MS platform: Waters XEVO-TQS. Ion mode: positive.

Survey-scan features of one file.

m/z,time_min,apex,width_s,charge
331.614,13.15,2.9e6,80,-
90.894,13.15,2.8e6,28,-
95.874,13.15,2.7e6,52,-
91.146,13.15,2.2e6,54,-
91.083,13.15,2.1e6,44,-
335.081,13.15,2.0e6,18,-
346.174,13.15,2.0e6,58,-
325.816,13.15,1.9e6,50,-
345.795,13.15,1.6e6,8,-
348.569,13.15,1.4e6,26,-
325.879,13.19,2.9e6,48,-
348.127,13.19,2.5e6,32,-
346.489,13.19,2.3e6,56,-
363.443,13.19,1.9e6,58,-
212.426,13.19,1.8e6,24,-
241.357,13.19,1.6e6,40,-
347.938,13.19,1.5e6,28,-
370.816,13.19,1.5e6,26,-
303.693,13.22,1.1e7,82,-
305.899,13.22,3.1e6,60,-
401.951,13.22,2.0e6,50,-
363.317,13.22,2.0e6,22,-
402.518,13.22,1.9e6,56,-
279.049,13.22,1.8e6,26,-
227.743,13.22,1.7e6,28,-
363.127,13.22,1.6e6,28,-
95.685,13.25,2.1e6,56,-
355.501,13.25,2.0e6,14,-
279.238,13.25,1.9e6,48,-
358.085,13.25,1.6e6,16,-
488.796,13.29,2.8e6,50,-
306.088,13.29,2.8e6,82,-
346.426,13.29,2.3e6,52,-
368.422,13.29,2.2e6,12,-
335.459,13.29,2.1e6,38,-
430.185,13.29,2.0e6,60,-
429.240,13.29,1.9e6,28,-
335.207,13.29,1.9e6,24,-
348.190,13.29,1.7e6,30,-
402.266,13.32,2.7e6,56,-
